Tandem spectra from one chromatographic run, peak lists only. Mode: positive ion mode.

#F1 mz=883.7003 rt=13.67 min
174.9556 : 2 | 200.9533 : 2 | 226.9508 : 4 |
772.6700 : 2 | 783.6879 : 2 | 881.7044 : 28 |
883.7012 : 100

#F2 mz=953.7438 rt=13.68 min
179.0036 : 1 | 193.0552 : 1 | 200.9513 : 2 |
226.9513 : 3 | 277.1484 : 1 | 297.2957 : 4 |
311.3127 : 2 | 315.3093 : 1 | 431.2855 : 2 |
529.4303 : 1 | 530.4286 : 1 | 531.4297 : 1 |
951.8153 : 1 | 953.7451 : 100

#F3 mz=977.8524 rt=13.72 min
158.9660 : 2 | 200.9537 : 4 | 226.9528 : 5 |
937.8616 : 4 | 938.8620 : 3 | 939.8602 : 2 |
940.8578 : 2 | 975.8270 : 2 | 977.8524 : 100

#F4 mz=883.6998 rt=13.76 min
158.9669 : 2 | 200.9526 : 3 | 226.9483 : 3 |
368.9048 : 2 | 530.4250 : 2 | 772.6684 : 2 |
783.6917 : 3 | 881.7042 : 28 | 883.7000 : 100

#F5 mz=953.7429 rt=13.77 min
158.9647 : 2 | 200.9526 : 2 | 226.9524 : 2 |
277.1445 : 1 | 297.2973 : 2 | 445.3325 : 2 |
529.4297 : 1 | 530.4302 : 1 | 949.8226 : 1 |
950.8227 : 1 | 951.8858 : 1 | 953.7447 : 100

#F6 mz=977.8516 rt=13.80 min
158.9673 : 2 | 179.0011 : 3 | 200.9545 : 3 |
226.9519 : 5 | 504.8763 : 2 | 937.8605 : 5 |
938.8611 : 3 | 939.8613 : 3 | 940.8604 : 2 |
975.8297 : 1 | 977.8524 : 100

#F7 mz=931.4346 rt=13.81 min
158.9651 : 3 | 179.0047 : 3 | 200.9540 : 3 |
226.9520 : 5 | 419.0558 : 4 | 464.0542 : 5 |
473.3728 : 7 | 474.3750 : 4 | 481.0528 : 19 |
482.0574 : 8 | 927.7177 : 3 | 929.4356 : 10 |
931.4348 : 100

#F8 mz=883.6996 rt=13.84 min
183.0124 : 1 | 200.9533 : 3 | 226.9514 : 2 |
772.6721 : 2 | 783.6899 : 2 | 789.6791 : 2 |
881.7042 : 24 | 883.7011 : 100

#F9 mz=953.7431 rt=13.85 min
179.0037 : 1 | 193.0512 : 2 | 200.9526 : 1 |
226.9532 : 1 | 263.0949 : 2 | 277.1458 : 1 |
297.2967 : 4 | 311.3109 : 1 | 312.3139 : 1 |
315.3101 : 1 | 529.4299 : 3 | 530.4294 : 1 |
949.8253 : 2 | 953.7444 : 100

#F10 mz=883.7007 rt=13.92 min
200.9538 : 2 | 226.9518 : 2 | 546.8670 : 2 |
881.7060 : 25 | 883.7002 : 100

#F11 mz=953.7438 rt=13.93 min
179.0036 : 1 | 193.0553 : 2 | 200.9525 : 2 |
226.9530 : 2 | 267.0332 : 1 | 277.1479 : 1 |
297.2977 : 4 | 311.3131 : 1 | 336.9251 : 1 |
381.3904 : 1 | 445.3358 : 1 | 529.4279 : 1 |
531.4268 : 1 | 953.7452 : 100

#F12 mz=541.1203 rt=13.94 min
147.0674 : 8 | 190.9441 : 2 | 200.9533 : 11 |
281.0510 : 19 | 282.0514 : 17 | 283.0493 : 12 |
284.0478 : 3 | 299.0612 : 3 | 326.9659 : 4 |
327.9647 : 5 | 328.9645 : 6 | 329.9650 : 2 |
416.0358 : 4 | 541.1195 : 100

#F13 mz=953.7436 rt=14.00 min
158.9675 : 1 | 179.0024 : 1 | 193.0170 : 1 |
200.9534 : 1 | 226.9521 : 1 | 297.2964 : 2 |
298.3013 : 2 | 311.3120 : 1 | 312.3138 : 2 |
431.2820 : 1 | 529.4305 : 2 | 531.4229 : 2 |
949.8268 : 1 | 953.7448 : 100

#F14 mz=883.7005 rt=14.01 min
158.9669 : 1 | 200.9544 : 2 | 226.9516 : 2 |
783.6907 : 1 | 881.7037 : 26 | 883.7012 : 100

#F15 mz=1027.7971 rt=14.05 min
158.9657 : 4 | 200.9518 : 5 | 226.9512 : 3 |
249.0789 : 5 | 297.2988 : 5 | 615.5036 : 3 |
772.6783 : 4 | 1023.8687 : 5 | 1025.8014 : 51 |
1027.7997 : 100

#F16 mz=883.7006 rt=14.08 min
158.9640 : 2 | 200.9536 : 3 | 226.9522 : 3 |
771.6684 : 2 | 772.6647 : 1 | 783.6832 : 2 |
881.7030 : 29 | 883.7009 : 100

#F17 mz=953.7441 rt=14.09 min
193.0539 : 2 | 200.9529 : 2 | 226.9527 : 2 |
277.1468 : 1 | 297.2967 : 3 | 298.3008 : 1 |
311.3142 : 2 | 315.3078 : 2 | 445.3331 : 1 |
519.3167 : 1 | 529.4249 : 1 | 530.4327 : 2 |
951.8663 : 2 | 953.7446 : 100

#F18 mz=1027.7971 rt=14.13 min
200.9542 : 6 | 226.9525 : 6 | 297.2986 : 6 |
298.2980 : 5 | 315.3090 : 5 | 1023.8648 : 5 |
1025.8014 : 71 | 1027.7990 : 100

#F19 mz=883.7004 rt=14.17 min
158.9654 : 2 | 183.0156 : 2 | 200.9535 : 3 |
226.9520 : 2 | 478.8815 : 2 | 504.8784 : 2 |
519.3851 : 2 | 546.8685 : 2 | 771.6727 : 2 |
772.6739 : 1 | 881.7037 : 32 | 883.7023 : 100

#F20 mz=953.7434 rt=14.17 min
158.9658 : 1 | 179.0027 : 1 | 193.0545 : 1 |
200.9530 : 1 | 226.9522 : 4 | 263.0947 : 1 |
267.0340 : 1 | 297.2976 : 3 | 298.3001 : 1 |
311.3112 : 2 | 315.3062 : 2 | 381.3914 : 2 |
529.4308 : 1 | 953.7444 : 100

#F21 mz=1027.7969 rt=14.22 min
158.9653 : 5 | 200.9527 : 7 | 226.9526 : 14 |
249.0774 : 4 | 602.4951 : 4 | 604.4872 : 3 |
772.6780 : 4 | 783.6828 : 4 | 1022.8640 : 4 |
1023.8586 : 6 | 1025.8031 : 66 | 1027.8000 : 100

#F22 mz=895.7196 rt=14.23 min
158.9662 : 5 | 200.9525 : 9 | 226.9520 : 6 |
783.6855 : 12 | 784.6921 : 19 | 785.6872 : 13 |
786.6932 : 5 | 895.7203 : 100

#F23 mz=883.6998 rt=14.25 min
158.9659 : 2 | 200.9527 : 3 | 436.8918 : 2 |
478.8811 : 2 | 519.3867 : 1 | 529.4252 : 2 |
546.8615 : 2 | 772.6738 : 1 | 783.6824 : 3 |
881.7048 : 32 | 883.7003 : 100

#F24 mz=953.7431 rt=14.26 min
179.0039 : 1 | 200.9539 : 2 | 226.9535 : 1 |
277.1472 : 2 | 297.2963 : 3 | 311.3113 : 2 |
381.3913 : 2 | 445.3332 : 1 | 446.3394 : 1 |
529.4286 : 2 | 530.4301 : 1 | 697.6218 : 1 |
949.8217 : 1 | 953.7445 : 100

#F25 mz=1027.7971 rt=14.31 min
200.9534 : 5 | 226.9516 : 7 | 1021.8698 : 4 |
1025.8004 : 54 | 1027.7981 : 100

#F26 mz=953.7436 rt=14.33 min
158.9661 : 2 | 179.0019 : 2 | 193.0520 : 1 |
200.9529 : 2 | 226.9526 : 1 | 277.1482 : 1 |
297.2968 : 2 | 311.3130 : 2 | 315.3076 : 3 |
371.3147 : 1 | 529.4280 : 2 | 530.4293 : 2 |
949.8237 : 2 | 953.7452 : 100

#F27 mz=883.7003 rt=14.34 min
158.9664 : 2 | 200.9532 : 2 | 226.9531 : 2 |
519.3865 : 1 | 772.6743 : 1 | 783.6872 : 3 |
881.7039 : 23 | 883.7014 : 100

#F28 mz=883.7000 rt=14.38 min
200.9524 : 2 | 226.9520 : 2 | 519.3870 : 1 |
520.3887 : 1 | 529.4263 : 1 | 783.6887 : 3 |
881.7044 : 31 | 883.7003 : 100

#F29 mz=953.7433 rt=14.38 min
179.0020 : 2 | 193.0165 : 1 | 193.0553 : 2 |
226.9512 : 1 | 297.2966 : 3 | 298.2998 : 2 |
311.3128 : 2 | 312.3149 : 2 | 381.3898 : 1 |
445.3387 : 1 | 529.4268 : 2 | 697.6141 : 1 |
950.8242 : 1 | 953.7438 : 100

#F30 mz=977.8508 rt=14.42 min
158.9668 : 1 | 179.0024 : 2 | 226.9520 : 3 |
504.8764 : 1 | 937.8565 : 3 | 938.8625 : 3 |
939.8638 : 2 | 977.8521 : 100

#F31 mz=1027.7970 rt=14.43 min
200.9534 : 4 | 226.9515 : 11 | 771.6765 : 4 |
1025.7988 : 63 | 1027.7976 : 100

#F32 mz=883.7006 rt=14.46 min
200.9534 : 1 | 226.9514 : 3 | 546.8683 : 1 |
783.6884 : 2 | 881.7056 : 27 | 883.7020 : 100

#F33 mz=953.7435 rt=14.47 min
179.0022 : 1 | 193.0179 : 2 | 200.9531 : 2 |
226.9519 : 1 | 267.0360 : 1 | 297.2970 : 5 |
298.2962 : 2 | 311.3133 : 2 | 315.3077 : 1 |
381.3898 : 1 | 529.4272 : 3 | 530.4296 : 2 |
531.4271 : 2 | 953.7444 : 100

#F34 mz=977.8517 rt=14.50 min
179.0019 : 3 | 200.9544 : 2 | 226.9531 : 4 |
937.8586 : 2 | 938.8646 : 5 | 939.8672 : 3 |
977.8515 : 100

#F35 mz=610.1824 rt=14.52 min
147.0677 : 15 | 200.9529 : 12 | 221.0849 : 48 |
222.0852 : 10 | 266.9989 : 69 | 267.9986 : 12 |
268.9966 : 9 | 281.0512 : 44 | 282.0522 : 9 |
355.0691 : 100 | 356.0698 : 36 | 357.0674 : 20 |
400.9834 : 26 | 415.0349 : 10

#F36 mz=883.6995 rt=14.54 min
158.9668 : 2 | 200.9532 : 4 | 226.9512 : 2 |
277.1457 : 1 | 410.8949 : 2 | 614.8643 : 2 |
783.6895 : 2 | 881.7047 : 30 | 883.6997 : 100

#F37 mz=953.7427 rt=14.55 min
193.0536 : 1 | 226.9513 : 2 | 253.0186 : 2 |
263.0926 : 1 | 277.1471 : 2 | 297.2980 : 5 |
298.3005 : 1 | 311.3125 : 3 | 431.2833 : 1 |
529.4260 : 2 | 530.4269 : 1 | 697.6069 : 1 |
949.8129 : 1 | 953.7434 : 100

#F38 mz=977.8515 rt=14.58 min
158.9660 : 2 | 179.0014 : 2 | 226.9513 : 2 |
504.8788 : 1 | 937.8596 : 2 | 938.8633 : 3 |
939.8614 : 3 | 940.8651 : 2 | 977.8531 : 100

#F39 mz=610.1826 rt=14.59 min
147.0686 : 16 | 200.9531 : 35 | 216.9423 : 10 |
221.0844 : 44 | 266.9990 : 60 | 267.9994 : 14 |
281.0502 : 43 | 282.0511 : 16 | 285.0107 : 11 |
355.0693 : 100 | 356.0706 : 36 | 357.0676 : 15 |
400.9851 : 31 | 401.9845 : 12

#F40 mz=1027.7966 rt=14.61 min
200.9542 : 6 | 226.9522 : 5 | 249.0785 : 4 |
771.6661 : 4 | 1023.8604 : 5 | 1024.8695 : 4 |
1025.8013 : 55 | 1027.7974 : 100

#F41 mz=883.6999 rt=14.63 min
193.0521 : 2 | 200.9536 : 2 | 226.9527 : 3 |
519.3857 : 2 | 771.6718 : 1 | 783.6883 : 1 |
881.7047 : 28 | 883.7014 : 100

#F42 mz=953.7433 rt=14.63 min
179.0025 : 2 | 193.0534 : 2 | 226.9520 : 1 |
277.1439 : 1 | 297.2954 : 4 | 298.3013 : 1 |
311.3113 : 2 | 431.2828 : 1 | 529.4311 : 1 |
530.4266 : 2 | 531.4276 : 1 | 547.4346 : 1 |
698.6197 : 2 | 953.7430 : 100

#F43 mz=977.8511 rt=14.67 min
158.9664 : 2 | 226.9518 : 3 | 937.8554 : 2 |
938.8662 : 4 | 939.8674 : 3 | 977.8525 : 100

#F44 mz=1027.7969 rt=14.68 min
200.9527 : 9 | 226.9519 : 12 | 297.2966 : 6 |
311.3134 : 3 | 381.3893 : 3 | 783.6791 : 3 |
1025.8007 : 53 | 1027.7977 : 100

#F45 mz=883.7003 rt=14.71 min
158.9661 : 2 | 200.9532 : 2 | 226.9522 : 3 |
529.4279 : 2 | 546.8681 : 2 | 771.6738 : 3 |
772.6664 : 2 | 783.6922 : 2 | 881.7038 : 29 |
883.7000 : 100

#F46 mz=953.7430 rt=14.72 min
193.0540 : 2 | 200.9531 : 2 | 226.9515 : 1 |
297.2982 : 4 | 298.2995 : 2 | 311.3132 : 3 |
315.3054 : 2 | 431.2843 : 1 | 445.3321 : 2 |
529.4268 : 2 | 530.4279 : 2 | 601.4777 : 1 |
949.8171 : 1 | 953.7433 : 100

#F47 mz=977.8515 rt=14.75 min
179.0051 : 1 | 200.9522 : 4 | 226.9513 : 3 |
937.8575 : 3 | 938.8605 : 5 | 939.8646 : 3 |
940.8657 : 2 | 973.7097 : 2 | 977.8515 : 100

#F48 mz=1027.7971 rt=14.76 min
200.9521 : 6 | 226.9521 : 5 | 249.0784 : 4 |
297.2973 : 5 | 417.2679 : 4 | 1025.8005 : 66 |
1027.7983 : 100

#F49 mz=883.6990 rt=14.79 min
158.9656 : 1 | 179.0036 : 1 | 200.9521 : 2 |
519.3896 : 1 | 530.4313 : 1 | 771.6674 : 2 |
772.6722 : 1 | 773.6726 : 1 | 783.6901 : 1 |
881.7022 : 28 | 883.7000 : 100

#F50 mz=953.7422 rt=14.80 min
179.0019 : 2 | 193.0538 : 2 | 226.9518 : 1 |
267.0338 : 1 | 277.1476 : 1 | 297.2973 : 4 |
298.3000 : 2 | 311.3118 : 2 | 431.2805 : 1 |
445.3319 : 1 | 529.4263 : 2 | 530.4305 : 2 |
950.8304 : 1 | 953.7430 : 100

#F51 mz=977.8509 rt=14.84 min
179.0007 : 2 | 226.9516 : 2 | 937.8539 : 2 |
938.8630 : 3 | 939.8604 : 3 | 977.8516 : 100

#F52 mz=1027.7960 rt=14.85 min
200.9546 : 4 | 226.9516 : 7 | 417.2675 : 5 |
615.4982 : 4 | 1023.8519 : 3 | 1025.8016 : 41 |
1027.7990 : 100

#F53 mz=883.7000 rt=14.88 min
158.9668 : 2 | 200.9524 : 2 | 226.9518 : 3 |
277.1447 : 2 | 478.8817 : 1 | 529.4243 : 2 |
772.6699 : 2 | 773.6705 : 1 | 783.6893 : 2 |
881.7047 : 27 | 883.7006 : 100

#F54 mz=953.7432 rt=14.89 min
179.0024 : 1 | 193.0556 : 3 | 200.9522 : 2 |
226.9514 : 1 | 297.2976 : 4 | 298.2994 : 1 |
311.3136 : 3 | 381.3896 : 1 | 445.3330 : 2 |
529.4245 : 2 | 531.4270 : 1 | 951.8168 : 1 |
951.8757 : 1 | 953.7445 : 100

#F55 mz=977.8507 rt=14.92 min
158.9664 : 3 | 200.9521 : 3 | 226.9530 : 3 |
937.8625 : 3 | 938.8638 : 4 | 939.8573 : 4 |
940.8636 : 2 | 977.8524 : 100

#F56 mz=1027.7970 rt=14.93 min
174.9539 : 4 | 179.0017 : 4 | 200.9537 : 4 |
226.9529 : 8 | 249.0799 : 4 | 1022.8654 : 4 |
1025.8003 : 58 | 1027.7996 : 100

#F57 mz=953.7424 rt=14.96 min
158.9643 : 2 | 193.0537 : 2 | 200.9544 : 1 |
226.9528 : 2 | 277.1457 : 2 | 297.2972 : 5 |
311.3128 : 4 | 382.3906 : 1 | 445.3362 : 2 |
529.4287 : 2 | 530.4295 : 2 | 531.4263 : 2 |
547.4426 : 1 | 953.7435 : 100

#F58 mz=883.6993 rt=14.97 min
193.0542 : 2 | 200.9538 : 2 | 226.9524 : 2 |
277.1476 : 2 | 519.3878 : 2 | 520.3888 : 2 |
546.8674 : 1 | 772.6733 : 2 | 783.6863 : 3 |
881.7040 : 24 | 883.7003 : 100

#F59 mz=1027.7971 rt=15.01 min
200.9534 : 4 | 226.9518 : 5 | 297.2966 : 7 |
614.8584 : 4 | 1021.8561 : 4 | 1022.8539 : 4 |
1025.8008 : 52 | 1027.7982 : 100

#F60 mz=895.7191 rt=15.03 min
158.9653 : 7 | 226.9488 : 5 | 352.9171 : 5 |
783.6872 : 13 | 784.6913 : 18 | 785.6967 : 12 |
895.7213 : 100

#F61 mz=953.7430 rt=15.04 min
193.0546 : 2 | 200.9519 : 1 | 226.9507 : 2 |
277.1463 : 1 | 297.2971 : 2 | 298.2987 : 2 |
311.3117 : 3 | 315.3081 : 1 | 431.2817 : 1 |
529.4272 : 2 | 530.4276 : 2 | 697.6121 : 1 |
950.8190 : 1 | 953.7439 : 100

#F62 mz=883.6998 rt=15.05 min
158.9676 : 1 | 200.9529 : 2 | 226.9503 : 2 |
453.2951 : 1 | 520.3868 : 2 | 529.4277 : 1 |
546.8684 : 2 | 772.6725 : 1 | 783.6890 : 2 |
881.7035 : 30 | 883.7004 : 100

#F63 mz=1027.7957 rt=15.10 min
158.9639 : 4 | 200.9538 : 7 | 226.9527 : 9 |
615.4998 : 4 | 1025.8007 : 47 | 1027.7976 : 100

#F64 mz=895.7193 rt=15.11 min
200.9524 : 11 | 783.6868 : 11 | 784.6914 : 16 |
785.6898 : 13 | 786.6897 : 5 | 895.7198 : 100

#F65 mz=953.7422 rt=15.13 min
179.0029 : 2 | 226.9520 : 2 | 263.0948 : 1 |
277.1451 : 1 | 297.2968 : 3 | 311.3128 : 3 |
431.2818 : 1 | 445.3327 : 2 | 446.3346 : 1 |
529.4261 : 2 | 530.4268 : 2 | 548.4454 : 1 |
949.8189 : 2 | 953.7437 : 100

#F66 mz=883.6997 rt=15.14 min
158.9658 : 2 | 200.9532 : 2 | 226.9520 : 4 |
771.6708 : 1 | 783.6868 : 3 | 881.7028 : 28 |
883.7001 : 100

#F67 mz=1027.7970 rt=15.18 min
158.9664 : 7 | 200.9522 : 4 | 226.9516 : 4 |
417.2698 : 4 | 783.6884 : 4 | 1023.8552 : 5 |
1024.8514 : 5 | 1025.8016 : 55 | 1027.7993 : 100

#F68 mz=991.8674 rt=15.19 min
200.9524 : 5 | 226.9526 : 8 | 938.8575 : 5 |
939.8596 : 4 | 940.8569 : 4 | 991.8688 : 100

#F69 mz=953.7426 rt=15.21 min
179.0024 : 2 | 193.0553 : 2 | 200.9530 : 1 |
226.9515 : 1 | 277.1459 : 1 | 297.2982 : 3 |
298.3001 : 3 | 311.3113 : 3 | 381.3858 : 1 |
445.3321 : 1 | 529.4267 : 2 | 530.4294 : 2 |
531.4274 : 1 | 953.7441 : 100

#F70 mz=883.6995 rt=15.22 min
200.9534 : 2 | 519.3868 : 2 | 530.4295 : 1 |
771.6656 : 1 | 783.6854 : 1 | 881.7056 : 25 |
883.7008 : 100

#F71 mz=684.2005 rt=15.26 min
147.0683 : 17 | 207.0323 : 20 | 221.0851 : 28 |
266.9982 : 13 | 281.0511 : 20 | 341.0168 : 100 |
342.0176 : 22 | 342.9048 : 9 | 343.0154 : 14 |
355.0700 : 41 | 356.0694 : 10 | 359.0288 : 10 |
400.9850 : 10 | 429.0880 : 21

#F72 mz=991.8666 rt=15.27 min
200.9542 : 5 | 226.9513 : 8 | 991.8677 : 100

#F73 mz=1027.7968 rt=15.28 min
158.9667 : 6 | 200.9535 : 9 | 297.2946 : 6 |
1023.8603 : 6 | 1025.8021 : 55 | 1027.7980 : 100

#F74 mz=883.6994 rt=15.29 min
158.9652 : 2 | 226.9521 : 1 | 437.2929 : 1 |
445.3308 : 1 | 519.3873 : 1 | 520.3884 : 1 |
546.8715 : 1 | 771.6766 : 1 | 783.6826 : 1 |
881.7051 : 32 | 883.7004 : 100

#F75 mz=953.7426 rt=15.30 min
179.0033 : 2 | 193.0543 : 1 | 200.9522 : 1 |
226.9519 : 2 | 297.2961 : 4 | 298.3026 : 1 |
311.3120 : 3 | 312.3141 : 2 | 315.3062 : 1 |
445.3376 : 2 | 529.4275 : 3 | 530.4314 : 2 |
951.7313 : 1 | 953.7436 : 100

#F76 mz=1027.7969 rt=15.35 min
158.9674 : 8 | 200.9517 : 6 | 226.9506 : 5 |
297.2958 : 7 | 1025.8018 : 67 | 1027.8005 : 100

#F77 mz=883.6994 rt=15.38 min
200.9529 : 3 | 226.9522 : 3 | 478.8819 : 3 |
519.3903 : 2 | 546.8691 : 1 | 783.6876 : 3 |
881.7053 : 30 | 883.7012 : 100

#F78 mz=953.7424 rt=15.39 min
158.9684 : 1 | 179.0021 : 3 | 193.0539 : 1 |
226.9536 : 2 | 297.2968 : 5 | 298.3002 : 2 |
311.3097 : 1 | 312.3188 : 1 | 431.2788 : 2 |
445.3356 : 2 | 529.4249 : 2 | 530.4312 : 3 |
531.4272 : 2 | 953.7446 : 100

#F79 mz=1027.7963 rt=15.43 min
200.9532 : 5 | 226.9521 : 8 | 602.4815 : 5 |
615.5021 : 4 | 1023.8661 : 4 | 1025.8021 : 73 |
1027.8005 : 100

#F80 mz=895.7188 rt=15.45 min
200.9548 : 5 | 226.9512 : 7 | 352.9154 : 5 |
420.9012 : 6 | 783.6887 : 11 | 784.6896 : 21 |
785.6931 : 16 | 786.6942 : 6 | 895.7200 : 100

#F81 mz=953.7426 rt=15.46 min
179.0018 : 1 | 226.9525 : 1 | 264.0960 : 1 |
277.1473 : 1 | 297.2970 : 3 | 298.2985 : 2 |
311.3127 : 3 | 431.2815 : 1 | 445.3337 : 2 |
446.3347 : 2 | 531.4288 : 1 | 589.4020 : 1 |
698.6170 : 2 | 953.7433 : 100

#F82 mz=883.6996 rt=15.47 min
200.9531 : 2 | 226.9522 : 2 | 410.8921 : 1 |
519.3873 : 1 | 771.6695 : 2 | 772.6683 : 2 |
783.6880 : 2 | 881.7024 : 27 | 883.6999 : 100

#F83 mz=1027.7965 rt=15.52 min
200.9517 : 4 | 226.9507 : 8 | 297.2955 : 4 |
1023.8694 : 4 | 1025.7999 : 58 | 1027.7957 : 100

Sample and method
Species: Streptomyces
Instrument: Bruker maXis ESI Quadrupole TOF
Sample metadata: extract: methanol, solid phase extraction; medium: YPM agar; material: agar culture extract
Keywords: Streptomyces, Insect-associated
